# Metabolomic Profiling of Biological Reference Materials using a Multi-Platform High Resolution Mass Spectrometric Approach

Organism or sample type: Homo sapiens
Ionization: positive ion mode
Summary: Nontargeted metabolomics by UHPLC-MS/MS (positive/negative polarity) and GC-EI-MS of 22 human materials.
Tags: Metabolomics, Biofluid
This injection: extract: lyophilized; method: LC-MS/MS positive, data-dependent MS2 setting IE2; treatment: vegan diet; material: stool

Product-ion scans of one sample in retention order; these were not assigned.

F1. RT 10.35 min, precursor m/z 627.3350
<peaks>
173.8624; 3
175.0250; 3
233.9436; 3
233.9701; 3
261.2416; 3
263.1614; 79
281.1594; 7
307.1512; 19
320.9305; 3
325.1615; 100
440.2183; 8
466.2337; 5
484.2435; 13
485.3098; 5
503.3165; 7
565.2989; 8
591.3139; 13
609.3268; 18
627.3385; 16
</peaks>

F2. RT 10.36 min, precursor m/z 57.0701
<peaks>
53.0025; 100
</peaks>

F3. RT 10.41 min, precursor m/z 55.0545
<peaks>
51.0232; 2
53.0025; 15
53.0389; 37
55.0545; 100
</peaks>

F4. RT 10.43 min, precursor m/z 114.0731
<peaks>
71.0291; 8
72.0807; 4
72.9371; 42
73.0467; 25
80.0342; 4
90.9476; 29
91.0572; 100
93.0364; 3
108.9581; 8
114.0735; 2
</peaks>

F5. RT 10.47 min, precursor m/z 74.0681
<peaks>
56.0497; 19
56.0578; 100
57.0337; 9
58.9981; 5
59.5213; 27
60.0218; 5
60.5200; 8
63.9895; 5
68.5263; 21
69.5252; 9
71.0291; 22
71.5295; 7
72.0280; 8
74.0681; 25
</peaks>

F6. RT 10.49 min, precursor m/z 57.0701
<peaks>
53.0025; 100
</peaks>

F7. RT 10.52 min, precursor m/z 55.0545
<peaks>
51.0233; 1
53.0025; 17
53.0389; 43
55.0545; 100
</peaks>

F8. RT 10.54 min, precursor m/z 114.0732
<peaks>
71.0291; 8
72.0807; 4
72.9371; 34
73.0467; 24
80.0342; 4
90.9476; 23
91.0572; 100
93.0366; 2
108.9582; 6
114.0734; 2
</peaks>

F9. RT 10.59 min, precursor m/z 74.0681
<peaks>
50.5159; 6
51.5597; 4
51.9797; 4
56.0497; 19
56.0578; 100
57.0337; 8
59.5213; 30
60.5200; 9
68.5264; 20
68.7447; 5
69.0266; 6
69.5250; 7
71.0291; 15
</peaks>

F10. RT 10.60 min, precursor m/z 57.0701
<peaks>
53.0025; 100
</peaks>

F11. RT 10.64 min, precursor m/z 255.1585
<peaks>
67.0543; 10
81.0698; 16
83.0858; 6
86.0962; 7
93.0698; 10
95.0855; 21
97.0644; 7
107.0490; 7
107.0857; 14
109.1014; 7
117.0697; 7
119.0853; 7
121.0645; 23
131.0851; 8
135.0801; 26
159.1169; 9
167.1432; 11
173.1321; 36
183.1163; 16
191.1428; 22
201.1271; 42
209.1333; 9
209.1530; 46
211.0914; 8
219.1379; 57
237.1481; 28
237.1863; 6
255.1566; 100
</peaks>

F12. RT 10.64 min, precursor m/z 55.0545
<peaks>
51.0233; 2
53.0025; 19
53.0389; 41
55.0545; 100
</peaks>

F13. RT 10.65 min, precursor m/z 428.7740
<peaks>
89.0595; 100
133.0858; 46
</peaks>

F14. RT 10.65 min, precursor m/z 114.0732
<peaks>
71.0290; 10
72.0807; 4
72.9370; 31
73.0467; 25
80.0343; 4
90.9476; 21
91.0572; 100
93.0366; 3
108.9581; 5
114.0734; 2
</peaks>

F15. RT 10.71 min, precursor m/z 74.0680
<peaks>
56.0497; 16
56.0578; 100
57.0337; 11
57.0702; 4
59.5213; 27
60.0220; 6
60.5201; 5
63.2341; 5
68.5264; 21
71.0290; 16
74.0681; 28
</peaks>

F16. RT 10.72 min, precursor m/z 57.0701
<peaks>
53.0025; 100
</peaks>

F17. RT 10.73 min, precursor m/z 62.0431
<peaks>
60.8547; 5
62.0368; 61
62.0432; 100
62.0488; 16
</peaks>

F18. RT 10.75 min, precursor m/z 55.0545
<peaks>
51.0233; 1
53.0025; 19
53.0389; 36
55.0545; 100
</peaks>

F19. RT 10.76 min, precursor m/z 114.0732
<peaks>
71.0291; 4
72.0807; 4
72.9370; 31
73.0467; 23
90.9475; 19
91.0572; 100
108.9582; 5
114.0734; 2
</peaks>

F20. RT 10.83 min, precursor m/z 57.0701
<peaks>
53.0025; 100
</peaks>

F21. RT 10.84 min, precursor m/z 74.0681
<peaks>
56.0497; 25
56.0579; 100
57.0337; 13
58.9977; 6
59.5213; 42
60.0217; 12
60.5202; 9
68.5264; 27
69.0267; 7
71.0290; 22
74.0680; 24
</peaks>

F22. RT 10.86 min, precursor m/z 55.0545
<peaks>
51.0233; 2
53.0025; 19
53.0389; 38
55.0545; 100
</peaks>

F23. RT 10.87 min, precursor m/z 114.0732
<peaks>
71.0291; 12
72.0807; 3
72.9371; 30
73.0467; 23
80.0343; 5
90.9476; 17
91.0573; 100
93.0365; 3
108.9580; 4
114.0734; 2
</peaks>

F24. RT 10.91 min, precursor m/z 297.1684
<peaks>
149.0596; 5
173.0959; 5
180.1014; 7
243.1367; 7
251.0964; 17
251.1435; 7
256.2630; 7
261.1476; 14
297.1661; 100
</peaks>

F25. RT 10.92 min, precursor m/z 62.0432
<peaks>
50.1245; 3
57.1894; 4
59.5213; 12
62.0432; 100
</peaks>

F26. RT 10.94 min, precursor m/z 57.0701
<peaks>
53.0025; 100
</peaks>

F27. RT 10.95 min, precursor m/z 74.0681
<peaks>
55.0547; 5
56.0498; 25
56.0579; 100
57.0337; 9
58.9979; 6
59.5213; 37
60.0218; 15
60.5200; 6
68.5264; 30
71.0290; 17
71.6262; 6
72.0277; 10
74.0681; 26
</peaks>

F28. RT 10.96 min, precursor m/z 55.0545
<peaks>
51.0233; 2
53.0025; 18
53.0389; 35
55.0545; 100
</peaks>

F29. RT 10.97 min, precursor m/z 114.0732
<peaks>
71.0291; 14
72.0807; 5
72.9371; 35
73.0467; 26
80.0343; 5
90.9476; 23
91.0011; 2
91.0572; 100
93.0366; 3
108.9581; 5
114.0734; 3
</peaks>

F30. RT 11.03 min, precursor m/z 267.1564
<peaks>
81.0693; 1
83.0021; 1
102.9093; 1
107.0484; 3
145.0640; 2
147.0436; 1
173.0581; 2
189.0533; 1
189.0898; 3
193.0987; 1
197.0949; 1
203.1398; 1
207.0790; 4
207.0984; 2
210.0666; 1
219.0791; 1
221.0958; 17
223.0739; 1
225.0903; 8
225.1230; 1
231.0991; 2
237.0559; 1
239.1053; 2
249.0901; 29
249.1121; 2
249.1456; 2
254.0909; 1
267.1557; 100
</peaks>

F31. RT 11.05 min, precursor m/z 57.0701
<peaks>
53.0024; 100
</peaks>

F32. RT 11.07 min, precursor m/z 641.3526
<peaks>
343.1654; 3
439.2210; 2
466.2325; 19
467.2233; 6
484.2433; 100
498.2592; 23
591.3171; 16
609.3282; 2
</peaks>

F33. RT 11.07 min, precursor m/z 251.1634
<peaks>
67.0541; 17
79.0542; 17
81.0335; 40
81.0698; 32
91.0541; 18
92.0807; 14
93.0697; 18
95.0489; 19
95.0854; 41
107.0853; 19
109.1006; 17
119.0851; 20
121.0645; 30
121.1012; 22
123.1165; 14
131.0853; 23
133.1013; 17
134.1047; 21
145.1009; 17
149.1326; 15
165.0887; 15
187.1482; 29
193.0832; 36
215.1431; 32
233.0775; 18
233.1178; 20
233.1527; 82
251.1617; 100
</peaks>

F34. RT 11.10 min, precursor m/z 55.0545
<peaks>
50.0267; 1
51.0232; 2
53.0025; 18
53.0389; 38
55.0545; 100
</peaks>

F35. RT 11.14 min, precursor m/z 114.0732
<peaks>
55.0544; 3
68.0494; 4
71.0291; 15
72.0807; 10
72.9370; 69
73.0468; 24
80.0343; 9
86.0599; 2
86.0711; 3
90.9476; 47
91.0010; 5
91.0572; 100
92.0793; 2
93.0366; 3
108.9581; 13
109.0680; 2
</peaks>

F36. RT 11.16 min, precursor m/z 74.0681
<peaks>
54.0422; 5
56.0497; 14
56.0579; 100
57.0337; 13
58.4743; 6
58.9981; 5
59.5213; 39
68.5265; 26
71.0290; 20
71.5296; 6
74.0679; 31
</peaks>

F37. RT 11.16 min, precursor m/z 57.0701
<peaks>
53.0025; 100
</peaks>

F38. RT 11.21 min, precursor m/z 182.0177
<peaks>
136.0755; 40
164.0703; 100
182.0178; 28
</peaks>

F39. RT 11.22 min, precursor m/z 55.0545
<peaks>
51.0232; 1
53.0025; 17
53.0389; 33
55.0545; 100
</peaks>

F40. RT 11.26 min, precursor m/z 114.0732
<peaks>
55.0546; 3
68.0495; 5
71.0290; 14
72.0808; 11
72.9371; 93
73.0468; 22
79.0210; 2
80.0343; 6
86.0599; 3
86.0710; 3
90.9476; 55
91.0011; 2
91.0572; 100
92.0799; 3
108.9582; 14
</peaks>

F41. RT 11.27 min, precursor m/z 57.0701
<peaks>
53.0025; 100
</peaks>

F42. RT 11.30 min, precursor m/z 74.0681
<peaks>
55.0760; 6
55.1127; 7
56.0497; 22
56.0579; 100
57.0337; 17
59.5213; 25
60.0215; 7
60.5201; 6
68.5264; 26
69.0269; 6
69.5251; 9
71.0291; 28
71.5298; 10
72.0279; 12
74.0681; 32
</peaks>

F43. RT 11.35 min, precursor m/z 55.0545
<peaks>
53.0025; 18
53.0389; 38
55.0545; 100
</peaks>

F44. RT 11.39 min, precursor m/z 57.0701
<peaks>
53.0025; 100
</peaks>

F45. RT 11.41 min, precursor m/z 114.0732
<peaks>
55.0546; 3
68.0496; 3
71.0291; 19
72.0808; 10
72.9371; 94
73.0468; 25
80.0342; 12
86.0599; 3
86.0711; 3
90.9476; 57
91.0012; 2
91.0573; 100
108.9582; 14
</peaks>

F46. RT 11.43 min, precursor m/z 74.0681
<peaks>
54.0422; 6
56.0497; 22
56.0579; 100
57.0338; 9
57.5289; 5
59.5214; 37
60.0216; 7
60.5201; 14
68.5265; 27
71.0291; 21
74.0680; 26
</peaks>

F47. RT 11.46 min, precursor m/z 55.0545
<peaks>
51.0232; 1
51.3429; 1
53.0025; 16
53.0389; 31
55.0545; 100
</peaks>

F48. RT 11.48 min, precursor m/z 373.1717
<peaks>
271.0949; 3
281.0799; 5
313.1065; 49
341.1461; 5
355.1169; 100
373.1717; 22
</peaks>

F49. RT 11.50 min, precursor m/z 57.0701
<peaks>
53.0026; 100
</peaks>

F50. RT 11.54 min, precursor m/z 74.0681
<peaks>
50.5162; 7
56.0497; 17
56.0579; 100
57.0337; 12
59.5213; 41
60.5200; 10
64.0545; 6
68.5264; 19
71.0291; 16
</peaks>

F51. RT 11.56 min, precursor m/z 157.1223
<peaks>
61.0741; 3
69.0697; 5
74.8838; 4
74.9374; 22
92.9482; 11
115.9640; 100
129.0697; 6
133.9748; 47
142.0777; 12
147.9785; 5
</peaks>
